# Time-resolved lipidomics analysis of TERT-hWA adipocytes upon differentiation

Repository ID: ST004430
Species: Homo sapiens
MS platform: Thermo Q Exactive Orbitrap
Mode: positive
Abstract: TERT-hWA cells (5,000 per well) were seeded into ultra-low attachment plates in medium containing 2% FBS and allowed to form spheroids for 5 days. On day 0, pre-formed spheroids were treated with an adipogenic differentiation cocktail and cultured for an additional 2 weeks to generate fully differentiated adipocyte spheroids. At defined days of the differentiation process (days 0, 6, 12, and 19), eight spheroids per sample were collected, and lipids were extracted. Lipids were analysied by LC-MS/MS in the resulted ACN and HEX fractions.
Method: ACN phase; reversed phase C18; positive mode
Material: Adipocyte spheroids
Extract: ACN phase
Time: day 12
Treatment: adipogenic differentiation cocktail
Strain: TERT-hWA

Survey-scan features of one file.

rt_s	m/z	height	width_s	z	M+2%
1899	328.2483	5.7e4	32	-	-
1899	281.1000	4.9e4	37	-	-
1901	600.4688	1.8e5	842	-	-
1901	527.4357	1.4e5	1086	-	-
1901	341.1945	7.8e4	630	-	-
1901	536.8034	5.8e4	55	-	-
1901	524.3962	5.2e4	32	-	-
1901	304.2123	5.0e4	24	-	-
1904	832.2419	7.7e4	63	-	-
1904	344.0351	6.0e4	93	-	-
1907	344.8661	1.3e5	1054	-	-
1907	352.9834	1.1e5	707	-	-
1907	602.8507	1.0e5	304	-	-
1907	339.1782	5.7e4	13	-	-
1907	362.2275	5.7e4	16	-	-
1907	380.2285	5.3e4	18	-	-
1907	816.8423	5.2e4	16	-	-
1907	336.2384	5.1e4	53	-	-
1909	269.0745	7.9e4	127	-	-
1909	478.9273	6.4e4	111	-	-
1909	316.2122	6.4e4	156	-	-
1909	309.2839	6.2e4	50	-	-
1909	493.8945	5.4e4	69	-	-
1909	468.8731	5.2e4	13	-	-
1909	442.2150	4.8e4	50	-	-
1912	260.1860	1.5e5	749	-	-
1912	352.2482	1.3e5	582	-	-
1912	327.1785	1.1e5	808	-	-
1912	341.2671	5.2e4	16	-	-
1912	546.9150	5.2e4	29	-	-
1915	420.9687	1.1e5	251	-	-
1915	371.8851	6.6e4	24	-	-
1915	555.4664	5.9e4	53	-	-
1915	346.0321	5.8e4	45	-	-
1915	538.8005	5.4e4	58	-	-
1915	524.8348	5.0e4	71	-	-
1917	469.3298	1.4e5	845	-	-
1917	325.1627	1.3e5	728	-	-
1917	283.1754	6.3e4	124	-	-
1917	297.2054	5.3e4	24	-	-
1920	616.8165	9.8e4	257	-	-
1920	441.2107	7.1e4	148	-	-
1920	752.7917	6.6e4	66	-	-
1920	305.2454	6.4e4	180	-	-
1920	531.4777	6.1e4	66	-	-
1920	665.4616	5.3e4	34	-	-
1923	279.1210	7.3e4	651	-	-
1923	628.1941	6.3e4	26	-	-
1923	820.7793	5.3e4	19	-	-
1923	300.2536	4.6e4	21	-	-
1925	286.9076	1.2e5	315	-	-
1925	682.8070	1.2e5	204	-	-
1925	355.1734	5.9e4	32	-	-
1925	284.2222	5.6e4	26	-	-
1928	300.2022	1.6e5	1185	-	-
1928	255.1211	9.2e4	635	-	-
1928	383.1688	8.9e4	659	-	-
1928	271.2271	6.9e4	58	-	-
1928	289.1775	6.1e4	169	-	-
1928	697.8530	5.5e4	24	-	-
1928	268.1992	5.4e4	24	-	-
1931	573.8509	1.2e5	254	-	-
1931	367.2102	7.4e4	114	-	-
1931	562.5205	7.1e4	16	-	-
1931	470.8124	6.4e4	79	-	-
1931	306.2426	5.5e4	11	-	-
1931	774.2734	5.3e4	53	-	-
1933	567.3219	1.5e5	909	1	-
1933	385.1542	1.0e5	992	-	-
1933	513.3717	8.7e4	797	-	-
1933	286.2016	6.4e4	61	-	-
1933	588.5529	5.8e4	42	-	-
1936	369.1890	1.1e5	885	-	-
1936	453.3985	1.0e5	717	-	-
1936	641.8385	8.9e4	270	-	-
1936	357.2037	5.5e4	45	-	-
1938	293.1730	1.3e5	885	-	-
1938	397.1840	1.1e5	648	-	-
1938	335.1748	9.0e4	904	-	-
1938	400.8848	5.9e4	124	-	-
1938	803.5442	5.6e4	34	-	-
1938	339.1783	5.6e4	29	-	-
1938	448.3508	5.5e4	21	-	-
1938	323.1821	5.4e4	21	-	-
1938	585.4774	5.4e4	58	-	-
1938	371.8850	5.0e4	16	-	-
1941	285.1312	1.7e5	712	-	-
1941	299.1470	1.6e5	768	-	-
1941	271.1532	1.2e5	867	-	-
1941	337.2351	9.0e4	931	-	-
1941	409.3726	8.8e4	749	-	-
1941	353.1940	7.0e4	45	-	-
1941	348.2021	6.4e4	32	-	-
1941	371.1014	5.9e4	24	-	-
1941	273.1390	5.4e4	34	-	-
1941	304.2123	5.0e4	21	-	-
1944	255.1958	1.2e5	869	-	-
1944	309.1313	1.1e5	709	-	-
1944	886.7672	6.2e4	29	-	-
1944	777.8126	6.1e4	80	-	-
1944	524.8346	5.4e4	11	-	-
1944	291.1569	5.4e4	16	-	-
1944	291.1937	4.9e4	21	-	-
1946	437.8758	1.7e5	1057	-	-
1946	349.0604	1.6e5	904	-	-
1946	614.8194	1.6e5	233	-	-
1946	385.2354	1.1e5	898	-	-
1946	381.3412	6.7e4	198	-	-
1946	495.8345	6.3e4	58	-	-
1946	300.1810	5.6e4	26	-	-
1949	546.8321	1.8e5	281	-	-
1949	505.8637	1.5e5	273	-	-
1949	750.7942	9.4e4	230	-	-
1949	343.1733	9.4e4	630	-	-
1952	311.2561	1.4e5	1145	-	-
1952	388.2547	9.4e4	646	-	-
1952	684.8040	8.1e4	235	-	-
1952	738.8258	5.9e4	37	-	-
1952	845.7984	5.8e4	16	-	-
1952	432.2813	4.5e4	21	-	-
1954	269.2095	1.7e5	1145	-	-
1954	719.8541	1.7e5	16	-	-
1954	261.1102	1.5e5	1113	-	-
1954	1032.7718	1.4e5	13	-	-
1954	457.2778	1.3e5	37	-	-
1954	313.2356	1.3e5	731	-	-
1954	762.8203	1.3e5	19	-	-
1954	295.1519	1.3e5	939	-	-
1954	787.8412	1.2e5	37	-	-
1954	748.8548	1.2e5	19	-	-
1954	399.3086	1.1e5	736	-	-
1954	855.8276	1.1e5	19	-	-
1954	830.8079	1.1e5	16	-	-
1954	315.1786	9.5e4	963	-	-
1954	816.8423	9.3e4	21	-	-
1954	293.1363	8.7e4	893	-	-
1954	351.1783	7.9e4	474	-	-
1954	884.8297	7.5e4	13	-	-
1954	369.2976	6.2e4	79	-	-
1954	341.2668	5.7e4	29	-	-
1957	935.8056	1.7e5	8	-	-
1957	969.7997	1.5e5	8	-	-
1957	257.1368	1.4e5	209	-	-
1957	277.9104	1.4e5	19	-	-
1957	413.8852	1.4e5	11	-	-
1957	284.3314	1.3e5	13	-	-
1957	800.8302	1.3e5	11	-	-
1957	443.3348	1.3e5	87	-	-
1957	259.1525	1.2e5	877	-	-
1957	271.1896	1.1e5	130	-	-
1957	1037.7870	1.1e5	8	-	-
1957	261.1312	1.1e5	61	-	-
1957	345.8979	1.0e5	13	-	-
1957	549.8602	1.0e5	11	-	-
1957	481.8730	9.9e4	8	-	-
1957	270.9779	9.6e4	16	-	-
1957	488.9563	9.2e4	251	-	-
1957	966.7853	8.3e4	13	-	-
1957	269.0745	8.0e4	54	-	-
1957	923.8158	7.8e4	11	-	-
1957	283.9732	7.5e4	45	-	-
1957	881.3255	6.4e4	13	-	-
1957	429.3194	6.3e4	69	-	-
1957	416.3740	6.3e4	11	-	-
1957	1020.8051	5.6e4	16	-	-
1960	705.8416	1.7e5	11	-	-
1960	948.8084	1.6e5	11	2	-
1960	914.8144	1.6e5	11	2	-
1960	812.8324	1.5e5	13	2	-
1960	854.8136	1.5e5	13	-	-
1960	1045.7766	1.4e5	11	-	-
1960	710.8514	1.4e5	11	-	-
1960	982.8027	1.3e5	11	-	-
1960	676.8581	1.3e5	11	-	-
1960	358.2509	1.1e5	11	-	-
1960	1050.7892	1.1e5	11	-	-
1960	1016.7947	1.0e5	11	-	-
1960	264.9285	1.0e5	19	-	-
1960	1084.7828	9.8e4	11	-	-
1960	671.8486	9.1e4	13	-	-
1960	740.3362	8.8e4	11	-	-
1960	1152.7709	8.2e4	8	-	-
1960	672.8533	6.9e4	11	-	-
1960	258.1317	6.2e4	8	-	-
1960	637.8553	6.0e4	13	-	-
1963	276.1921	1.4e5	8	-	-
1963	909.8033	1.4e5	13	-	-
1963	841.8163	1.4e5	13	-	-
1963	912.7815	1.4e5	19	-	-
1963	773.8293	1.4e5	13	-	-
1963	807.8229	1.4e5	13	2	-
1963	922.8011	1.1e5	13	-	-
1963	990.7901	1.1e5	13	-	-
1963	980.7690	8.8e4	16	-	-
1963	346.0099	8.7e4	11	-	-
1963	977.7914	8.7e4	11	-	-
1963	1011.7857	8.1e4	11	-	-
1963	604.8666	7.5e4	11	-	-
1963	315.0846	6.6e4	14	-	-
1963	1116.7449	6.4e4	14	-	-
